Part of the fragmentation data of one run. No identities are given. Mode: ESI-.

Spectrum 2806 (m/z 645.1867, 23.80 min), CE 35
dominant [>50%]: m/z 585.260
major [20-50%]: m/z 513.235, 567.233
minor [5-20%]: m/z 453.248, 603.327
trace [<5%]: m/z 317.109, 321.153, 381.075, 403.320, 435.303, 471.252, 481.275, 535.014

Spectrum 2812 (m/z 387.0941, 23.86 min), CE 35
dominant [>50%]: m/z 153.007, 225.103
major [20-50%]: m/z 196.987, 267.112, 341.169
minor [5-20%]: m/z 123.075, 138.042, 327.139
trace [<5%]: m/z 163.149, 182.075, 195.053, 239.206, 297.049

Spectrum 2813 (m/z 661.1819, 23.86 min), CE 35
dominant [>50%]: m/z 471.240, 629.212
major [20-50%]: m/z 585.306, 643.198
minor [5-20%]: m/z 411.139, 495.114, 513.143, 567.238, 601.299, 619.242
trace [<5%]: m/z 402.462, 429.133, 435.282, 453.168, 569.051, 611.115

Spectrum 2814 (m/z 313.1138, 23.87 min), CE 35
dominant [>50%]: m/z 267.138
minor [5-20%]: m/z 298.323
trace [<5%]: m/z 228.851, 240.912, 268.334, 295.105

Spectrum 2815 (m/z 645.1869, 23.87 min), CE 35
dominant [>50%]: m/z 513.189, 585.226
major [20-50%]: m/z 567.300
minor [5-20%]: m/z 453.078, 471.336, 495.147, 603.024
trace [<5%]: m/z 381.176, 481.149, 555.292

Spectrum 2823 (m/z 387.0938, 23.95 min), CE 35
dominant [>50%]: m/z 153.072, 224.979
major [20-50%]: m/z 197.107, 266.985, 341.090
minor [5-20%]: m/z 122.978, 137.927, 327.189
trace [<5%]: m/z 163.067, 181.933, 194.964, 369.105

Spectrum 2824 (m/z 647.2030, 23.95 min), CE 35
dominant [>50%]: m/z 587.223, 605.230, 615.270
major [20-50%]: m/z 397.137, 415.247
minor [5-20%]: m/z 246.756, 265.151, 283.175, 511.159, 515.296, 529.287, 555.328, 569.496, 573.220, 628.901, 629.581
trace [<5%]: m/z 317.194, 437.125, 549.881, 561.159, 563.479, 597.508

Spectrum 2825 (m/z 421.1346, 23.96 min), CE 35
dominant [>50%]: m/z 375.111
major [20-50%]: m/z 164.943, 212.966
minor [5-20%]: m/z 150.003, 190.977, 203.152, 334.188, 403.047
trace [<5%]: m/z 178.992, 201.975, 207.041, 240.930, 259.027, 302.797, 323.028, 333.257, 337.204, 393.120

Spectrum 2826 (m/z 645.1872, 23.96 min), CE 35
dominant [>50%]: m/z 585.169
major [20-50%]: m/z 513.211, 567.208
minor [5-20%]: m/z 453.259, 603.133
trace [<5%]: m/z 381.243, 421.032, 435.090, 535.177

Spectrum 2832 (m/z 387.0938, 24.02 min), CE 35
dominant [>50%]: m/z 153.036, 224.981
major [20-50%]: m/z 197.056, 266.997, 341.206
minor [5-20%]: m/z 123.018, 138.006, 327.031
trace [<5%]: m/z 163.123, 182.101, 195.174, 238.917, 297.154, 340.151, 369.220

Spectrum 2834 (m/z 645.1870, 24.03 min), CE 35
dominant [>50%]: m/z 587.220, 605.242, 615.272
major [20-50%]: m/z 415.251
minor [5-20%]: m/z 265.153, 283.155, 379.141, 397.143, 466.361, 529.271, 573.363
trace [<5%]: m/z 329.037, 376.909, 382.408, 387.189, 409.306, 460.101, 469.130, 515.280, 535.321, 543.237, 555.215

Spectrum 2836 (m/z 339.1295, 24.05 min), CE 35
dominant [>50%]: m/z 207.152
minor [5-20%]: m/z 161.039, 279.191, 293.169
trace [<5%]: m/z 203.156, 297.215, 321.103

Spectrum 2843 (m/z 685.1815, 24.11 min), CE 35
dominant [>50%]: m/z 667.142
minor [5-20%]: m/z 303.114, 345.010, 521.190, 538.974, 581.227, 625.112
trace [<5%]: m/z 321.019

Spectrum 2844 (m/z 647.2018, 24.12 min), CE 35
dominant [>50%]: m/z 587.311, 605.230
major [20-50%]: m/z 265.195, 615.245
minor [5-20%]: m/z 283.146, 379.221, 397.077, 415.295, 514.208, 529.441, 573.068, 586.365
trace [<5%]: m/z 247.117, 322.159, 495.485, 511.174, 515.093, 528.820, 537.333, 555.166, 569.412, 597.173

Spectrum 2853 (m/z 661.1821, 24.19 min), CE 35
dominant [>50%]: m/z 471.283, 629.191
major [20-50%]: m/z 585.245
minor [5-20%]: m/z 411.201, 453.224, 495.105, 513.283, 567.230, 601.181, 619.332, 643.284
trace [<5%]: m/z 317.031, 381.096, 586.996, 611.247

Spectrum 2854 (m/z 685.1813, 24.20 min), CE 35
dominant [>50%]: m/z 667.101
major [20-50%]: m/z 521.237
minor [5-20%]: m/z 321.060, 539.121, 581.219, 625.161
trace [<5%]: m/z 303.104, 345.006, 362.761, 479.141

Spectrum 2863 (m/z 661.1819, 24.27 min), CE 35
dominant [>50%]: m/z 471.273, 585.202, 629.161
major [20-50%]: m/z 513.216, 643.131
minor [5-20%]: m/z 453.354, 567.298, 601.201, 611.249, 619.374
trace [<5%]: m/z 411.271, 435.245, 495.225, 525.118, 553.264, 569.112

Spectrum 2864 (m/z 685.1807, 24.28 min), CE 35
dominant [>50%]: m/z 667.085
major [20-50%]: m/z 521.131, 581.241
minor [5-20%]: m/z 303.236, 321.002, 345.104, 539.164, 625.155
trace [<5%]: m/z 362.948

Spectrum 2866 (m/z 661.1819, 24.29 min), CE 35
dominant [>50%]: m/z 630.266
major [20-50%]: m/z 471.167, 472.138, 586.306, 629.180, 643.563, 644.242
minor [5-20%]: m/z 411.205, 513.373, 514.260, 568.315, 584.986, 619.180, 620.202
trace [<5%]: m/z 436.282, 453.313, 454.263, 495.078, 536.184, 567.521, 602.421, 612.145

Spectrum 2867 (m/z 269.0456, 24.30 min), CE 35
dominant [>50%]: m/z 223.020, 225.123
major [20-50%]: m/z 148.965, 201.151
minor [5-20%]: m/z 151.085, 167.043, 181.128, 182.921, 224.093, 227.115, 241.113, 250.977
trace [<5%]: m/z 117.067, 121.079, 135.121, 159.134, 169.194, 184.904, 196.211, 197.049, 213.210, 226.082

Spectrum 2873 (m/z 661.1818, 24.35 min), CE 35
dominant [>50%]: m/z 471.204, 629.115
major [20-50%]: m/z 585.233, 643.249
minor [5-20%]: m/z 453.131, 495.131, 513.185, 567.259, 601.247, 619.207
trace [<5%]: m/z 393.172, 411.157, 435.185, 525.350, 569.099, 611.144, 617.329

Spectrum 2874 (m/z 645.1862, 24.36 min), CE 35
dominant [>50%]: m/z 585.161
major [20-50%]: m/z 513.185, 567.203
minor [5-20%]: m/z 453.186, 603.167
trace [<5%]: m/z 317.146, 381.049, 435.224, 471.333, 481.107, 525.110, 553.014, 613.263

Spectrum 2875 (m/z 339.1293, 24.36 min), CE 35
dominant [>50%]: m/z 207.156
minor [5-20%]: m/z 161.091, 279.144, 293.056, 297.066
trace [<5%]: m/z 101.044, 113.026, 233.030, 321.038, 324.103

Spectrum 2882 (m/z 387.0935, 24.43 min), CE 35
dominant [>50%]: m/z 153.005, 225.113
major [20-50%]: m/z 197.020, 267.108, 341.252
minor [5-20%]: m/z 123.015, 138.040, 327.150
trace [<5%]: m/z 163.024, 182.059, 195.137, 239.042, 297.113, 369.045

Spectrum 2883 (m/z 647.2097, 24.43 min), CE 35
dominant [>50%]: m/z 471.144, 587.193, 605.198, 629.206
major [20-50%]: m/z 415.173, 615.209
minor [5-20%]: m/z 265.114, 379.209, 397.269, 411.180, 439.150, 481.200, 499.189, 514.450, 553.263, 569.099, 571.234, 573.315, 585.385
trace [<5%]: m/z 283.139, 511.344, 529.324

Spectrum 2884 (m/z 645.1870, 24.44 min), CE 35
dominant [>50%]: m/z 585.271
major [20-50%]: m/z 513.164, 567.225
minor [5-20%]: m/z 453.123, 603.282
trace [<5%]: m/z 381.106, 435.232, 471.228, 481.064, 535.315, 613.243

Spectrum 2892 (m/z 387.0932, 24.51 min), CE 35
dominant [>50%]: m/z 153.014, 225.009
major [20-50%]: m/z 196.996, 267.028, 341.051
minor [5-20%]: m/z 123.058, 137.969, 327.040
trace [<5%]: m/z 160.882, 163.065, 182.071, 195.111, 239.085, 296.967, 369.183

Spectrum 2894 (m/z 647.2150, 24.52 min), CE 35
dominant [>50%]: m/z 471.201, 587.195, 605.160, 615.180, 629.297
major [20-50%]: m/z 415.249
minor [5-20%]: m/z 265.123, 282.943, 397.206, 411.192, 439.224, 481.322, 499.109, 529.112, 553.071, 555.114, 569.331, 571.229, 573.032, 585.222, 586.427, 597.341

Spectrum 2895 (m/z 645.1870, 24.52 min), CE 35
dominant [>50%]: m/z 585.156
major [20-50%]: m/z 513.158, 567.169
minor [5-20%]: m/z 453.287, 603.244
trace [<5%]: m/z 380.975, 435.174, 613.247

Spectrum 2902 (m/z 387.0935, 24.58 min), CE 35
dominant [>50%]: m/z 152.973, 225.018
major [20-50%]: m/z 196.975, 267.000
minor [5-20%]: m/z 123.040, 138.001, 341.187
trace [<5%]: m/z 163.020, 195.131, 239.071, 297.045, 327.112, 343.165, 369.114

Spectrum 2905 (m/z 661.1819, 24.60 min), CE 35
dominant [>50%]: m/z 472.151, 630.289
major [20-50%]: m/z 471.203, 586.077, 644.232
minor [5-20%]: m/z 513.309, 514.279, 567.323, 568.278, 585.176, 602.262, 619.599, 620.398, 629.184, 643.180
trace [<5%]: m/z 430.182, 453.082, 454.284, 554.039, 601.187, 612.254, 618.379

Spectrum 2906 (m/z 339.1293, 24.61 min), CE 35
dominant [>50%]: m/z 207.147
minor [5-20%]: m/z 161.033, 279.173, 293.187, 297.150
trace [<5%]: m/z 100.969, 201.033, 321.149

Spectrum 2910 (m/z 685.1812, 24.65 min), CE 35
dominant [>50%]: m/z 667.276
major [20-50%]: m/z 521.192
minor [5-20%]: m/z 303.155, 321.151, 345.101, 539.013, 556.200, 581.198, 625.383, 666.668
trace [<5%]: m/z 216.968, 306.257, 307.285, 363.175, 411.213, 555.310

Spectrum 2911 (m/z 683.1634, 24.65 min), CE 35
dominant [>50%]: m/z 306.140, 410.210, 554.216
major [20-50%]: m/z 376.033, 665.149
minor [5-20%]: m/z 247.025, 254.019, 272.207, 288.275, 394.195, 451.189, 520.284, 567.250, 631.216, 649.276, 651.134
trace [<5%]: m/z 197.032, 212.970, 231.188, 249.151, 281.059, 324.154

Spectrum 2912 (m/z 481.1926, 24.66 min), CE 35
dominant [>50%]: m/z 339.185, 362.972, 418.085
major [20-50%]: m/z 333.076, 350.988, 362.162, 421.157, 435.675, 437.253, 451.053, 463.141
minor [5-20%]: m/z 189.047, 202.963, 241.194, 272.303, 332.282, 365.246, 377.122, 393.256, 397.444, 443.430, 461.433

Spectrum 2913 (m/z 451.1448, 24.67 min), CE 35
dominant [>50%]: m/z 195.074, 243.043
major [20-50%]: m/z 404.977
minor [5-20%]: m/z 295.155, 363.095
trace [<5%]: m/z 179.983, 206.993, 361.120, 407.028, 407.660, 433.352

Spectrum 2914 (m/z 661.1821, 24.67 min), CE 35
dominant [>50%]: m/z 630.299
major [20-50%]: m/z 472.257, 586.107, 629.505, 644.309
minor [5-20%]: m/z 454.165, 471.310, 513.345, 514.181, 567.527, 568.189, 584.729, 601.445, 602.235, 620.181, 643.243
trace [<5%]: m/z 411.122, 453.213, 495.410, 496.205, 554.249, 612.354

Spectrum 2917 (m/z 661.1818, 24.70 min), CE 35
dominant [>50%]: m/z 471.154, 629.206
major [20-50%]: m/z 585.288, 643.213
minor [5-20%]: m/z 435.256, 453.273, 495.166, 513.180, 567.167, 601.279, 619.272
trace [<5%]: m/z 393.226, 411.093, 569.247, 611.216, 617.333

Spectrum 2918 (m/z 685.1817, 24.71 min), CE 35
dominant [>50%]: m/z 667.101
minor [5-20%]: m/z 521.238, 539.151, 581.166
trace [<5%]: m/z 303.036, 306.159, 321.112, 345.192, 363.026, 556.035, 625.145

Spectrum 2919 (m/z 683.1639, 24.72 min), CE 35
dominant [>50%]: m/z 306.119, 376.064, 410.096, 554.224
major [20-50%]: m/z 665.067
minor [5-20%]: m/z 236.182, 246.976, 254.069, 271.992, 288.135, 348.167, 451.202, 520.152, 631.139
trace [<5%]: m/z 249.081, 280.967, 425.151, 433.253, 536.367, 566.966, 579.118, 649.135

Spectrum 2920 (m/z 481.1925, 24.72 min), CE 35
dominant [>50%]: m/z 339.218, 350.183, 463.172
major [20-50%]: m/z 379.302, 382.973, 420.206, 437.263
minor [5-20%]: m/z 175.194, 229.099, 283.211, 295.283, 323.144, 324.158, 325.310, 349.177, 391.234, 393.336, 394.111, 395.352, 409.502, 434.813, 464.302

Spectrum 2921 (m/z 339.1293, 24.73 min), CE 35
dominant [>50%]: m/z 207.047
major [20-50%]: m/z 293.184
minor [5-20%]: m/z 161.038, 279.212, 297.316
trace [<5%]: m/z 295.151, 321.186

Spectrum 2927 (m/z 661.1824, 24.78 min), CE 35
dominant [>50%]: m/z 471.280, 629.214
major [20-50%]: m/z 585.157, 643.174
minor [5-20%]: m/z 453.110, 513.239, 567.198, 601.181, 619.287
trace [<5%]: m/z 411.251, 435.267, 495.134, 611.303

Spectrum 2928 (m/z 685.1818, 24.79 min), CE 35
dominant [>50%]: m/z 667.153
major [20-50%]: m/z 521.081
minor [5-20%]: m/z 321.206, 345.002, 539.095, 581.240, 625.057
trace [<5%]: m/z 303.037, 306.071, 363.003, 376.146, 556.227

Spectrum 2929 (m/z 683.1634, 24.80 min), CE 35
dominant [>50%]: m/z 306.090, 376.146, 410.073, 554.158
major [20-50%]: m/z 272.119, 665.231
minor [5-20%]: m/z 247.077, 254.082, 288.056, 378.206, 425.215, 445.103, 451.168, 520.128, 536.114, 649.126
trace [<5%]: m/z 324.317, 348.071, 417.225, 525.240, 585.370, 631.533

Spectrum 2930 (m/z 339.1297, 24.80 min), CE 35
dominant [>50%]: m/z 207.068
major [20-50%]: m/z 293.099
minor [5-20%]: m/z 160.987, 279.194, 295.139
trace [<5%]: m/z 100.954, 113.086, 233.099, 297.155, 320.863

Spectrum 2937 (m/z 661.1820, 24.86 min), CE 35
dominant [>50%]: m/z 471.144, 629.168
major [20-50%]: m/z 585.293, 643.248
minor [5-20%]: m/z 453.238, 495.219, 513.195, 567.190, 601.162, 619.238
trace [<5%]: m/z 411.112, 435.055, 535.192, 569.182, 617.402

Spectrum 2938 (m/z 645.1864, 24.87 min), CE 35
dominant [>50%]: m/z 585.240
major [20-50%]: m/z 513.226, 567.144
minor [5-20%]: m/z 453.211, 603.217
trace [<5%]: m/z 381.279, 435.189, 471.216

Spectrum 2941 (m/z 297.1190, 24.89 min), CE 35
dominant [>50%]: m/z 251.161
minor [5-20%]: m/z 253.139
trace [<5%]: m/z 134.991, 161.062, 179.074, 279.172, 281.211

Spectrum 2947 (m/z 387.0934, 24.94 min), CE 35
dominant [>50%]: m/z 153.083, 225.076
major [20-50%]: m/z 197.075, 267.055, 341.127
minor [5-20%]: m/z 123.012, 138.019, 327.081
trace [<5%]: m/z 162.973, 182.134, 195.059, 239.132, 297.079, 369.179

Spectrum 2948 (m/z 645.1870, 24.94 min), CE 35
dominant [>50%]: m/z 585.300
major [20-50%]: m/z 513.264, 567.198
minor [5-20%]: m/z 453.196, 603.276
trace [<5%]: m/z 435.164, 471.232, 535.191

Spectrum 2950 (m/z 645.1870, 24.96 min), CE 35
dominant [>50%]: m/z 587.259, 605.235
major [20-50%]: m/z 265.200, 415.113, 615.215
minor [5-20%]: m/z 283.181, 397.142, 471.237, 513.201, 529.296, 555.109, 569.271, 573.196, 586.326, 629.171
trace [<5%]: m/z 495.300, 511.140, 514.089, 515.043, 537.254, 568.303, 585.301

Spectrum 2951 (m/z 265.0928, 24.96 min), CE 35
dominant [>50%]: m/z 88.954, 112.968, 119.040, 143.007
major [20-50%]: m/z 100.991, 130.961, 161.053, 178.945
minor [5-20%]: m/z 86.997, 149.124, 162.962, 177.125, 204.874, 219.063, 221.143, 247.234
trace [<5%]: m/z 85.114, 102.906, 124.983, 200.932, 233.250, 250.214

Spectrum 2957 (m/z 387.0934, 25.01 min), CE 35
dominant [>50%]: m/z 152.959, 225.073
major [20-50%]: m/z 197.015, 266.997
minor [5-20%]: m/z 123.051, 138.041, 297.084, 341.238
trace [<5%]: m/z 163.062, 182.210, 239.091, 327.098, 343.104, 369.165

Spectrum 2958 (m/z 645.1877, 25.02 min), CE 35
dominant [>50%]: m/z 585.227
major [20-50%]: m/z 513.271, 567.348
minor [5-20%]: m/z 453.236, 603.276
trace [<5%]: m/z 435.234, 495.309, 566.683, 613.204

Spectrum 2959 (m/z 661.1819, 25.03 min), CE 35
dominant [>50%]: m/z 471.204, 472.326, 586.189, 629.233, 630.260
major [20-50%]: m/z 585.145, 644.308
minor [5-20%]: m/z 453.163, 454.193, 496.300, 513.396, 514.329, 568.069, 601.383, 602.251, 619.292, 620.325, 643.335
trace [<5%]: m/z 412.083, 495.242, 567.272, 568.967

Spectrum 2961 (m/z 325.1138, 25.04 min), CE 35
dominant [>50%]: m/z 181.076
major [20-50%]: m/z 223.030
minor [5-20%]: m/z 125.007, 161.108, 163.072, 233.095, 279.023, 281.196
trace [<5%]: m/z 98.994, 263.150, 307.206

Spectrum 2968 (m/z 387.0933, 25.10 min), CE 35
dominant [>50%]: m/z 153.039, 225.102
major [20-50%]: m/z 197.023, 266.985
minor [5-20%]: m/z 122.996, 138.030, 327.002, 341.179
trace [<5%]: m/z 163.044, 182.045, 239.086, 369.162

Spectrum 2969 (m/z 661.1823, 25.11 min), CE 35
dominant [>50%]: m/z 471.164, 472.149, 629.192, 630.305
major [20-50%]: m/z 585.214, 586.229, 643.191, 644.222
minor [5-20%]: m/z 411.185, 453.357, 454.187, 495.058, 496.278, 513.124, 514.190, 567.240, 568.329, 601.111, 602.303, 619.531, 620.333
trace [<5%]: m/z 403.356

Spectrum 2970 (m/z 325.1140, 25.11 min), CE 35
dominant [>50%]: m/z 181.122
major [20-50%]: m/z 223.132
minor [5-20%]: m/z 124.939, 161.042, 163.004, 233.085, 279.091, 280.978
trace [<5%]: m/z 205.088, 307.184

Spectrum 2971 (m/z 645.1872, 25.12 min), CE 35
dominant [>50%]: m/z 587.336, 605.286, 615.228
major [20-50%]: m/z 264.990, 397.200, 415.303, 471.222, 629.296
minor [5-20%]: m/z 283.115, 499.199, 511.213, 515.270, 529.204, 555.241, 569.191, 585.128, 586.565
trace [<5%]: m/z 379.126, 453.018, 481.220, 513.315, 514.462

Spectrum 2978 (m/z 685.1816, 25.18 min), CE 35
dominant [>50%]: m/z 667.149
major [20-50%]: m/z 521.238, 581.218
minor [5-20%]: m/z 303.039, 345.020, 539.193, 625.229
trace [<5%]: m/z 216.888, 321.160

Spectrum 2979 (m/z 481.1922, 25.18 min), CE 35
dominant [>50%]: m/z 325.129
major [20-50%]: m/z 333.257, 349.193, 363.076, 383.117, 437.007
minor [5-20%]: m/z 147.038, 201.114, 212.785, 232.289, 260.115, 301.109, 315.284, 321.239, 323.073, 393.198, 410.116, 419.739, 425.290, 437.761, 446.351, 463.246

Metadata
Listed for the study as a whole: Petroselinum crispum, blank sample
Instrument: LTQ-FT (Thermo Fisher Scientific)
Run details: treatment: greenhouse grown; cultivar: Paramount; tissue: shoot; organism: Petroselinum crispum
Data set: LC-MS analysis of parsley
